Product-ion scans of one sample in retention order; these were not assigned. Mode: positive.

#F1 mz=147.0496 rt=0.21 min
68.9820|140,70.9803|35,84.0807|228,84.9594|1000,85.9630|56,86.9919|127,96.9902|34,102.9696|75,105.0026|91,117.0376|33

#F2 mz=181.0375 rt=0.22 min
84.9596|1000,88.9523|62,95.0611|48,102.9681|124,105.0036|74,109.0744|108,163.9650|60

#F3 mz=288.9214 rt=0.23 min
84.9599|415,90.9767|1000,140.9177|316,158.9274|541,176.9406|220,181.9810|126,214.9181|129,220.9374|121,232.9263|272,250.9388|117

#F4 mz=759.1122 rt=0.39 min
121.0644|417,122.0682|36,138.0909|147,139.0932|21,477.9876|15,540.0063|40,622.0294|1000,623.0325|132,624.0356|20

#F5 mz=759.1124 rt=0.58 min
121.0645|376,122.0679|44,138.0909|147,139.0938|15,540.0049|27,622.0290|1000,623.0327|161,624.0361|18

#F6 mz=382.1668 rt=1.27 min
84.9602|68,156.0347|74,184.0280|936,185.0321|67,192.0546|75,202.0386|1000,220.0482|270,221.0534|52,283.0969|145,301.1069|57

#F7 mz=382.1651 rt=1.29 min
84.9596|68,138.0225|41,156.0311|87,174.0444|109,184.0279|1000,185.0302|46,202.0385|957,203.0432|61,220.0490|406,283.0961|179

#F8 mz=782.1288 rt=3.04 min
143.0740|24,144.0802|1000,145.0828|96,161.1071|156,162.1113|30,231.1337|17,622.0286|169,623.0284|25,655.3312|12,690.3183|21

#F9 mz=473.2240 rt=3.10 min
84.0809|25,116.0700|148,187.1069|42,195.0762|625,196.0786|79,213.0863|34,223.0707|1000,224.0734|131,294.1450|95,322.1395|74

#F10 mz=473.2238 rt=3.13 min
116.0697|178,129.1024|46,187.1077|64,195.0759|684,196.0789|70,213.0884|69,223.0703|1000,224.0744|131,294.1447|126,322.1402|97

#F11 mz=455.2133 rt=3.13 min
116.0694|109,122.0590|28,166.0499|33,195.0757|718,196.0789|72,223.0705|1000,224.0737|130,232.1440|33,294.1438|86,322.1388|60

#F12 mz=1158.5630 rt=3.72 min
214.1183|128,428.2119|150,557.2570|311,656.3256|365,899.4104|243,970.4471|323,971.4540|146,1083.5312|309,1084.5382|180,1158.5616|1000

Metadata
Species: Acinonyx jubatus
Mass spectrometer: maXis
Method: C18 positive ESI maXis
Material: feces
Health: healthy
Treatment: diet change to new meat diet
Study: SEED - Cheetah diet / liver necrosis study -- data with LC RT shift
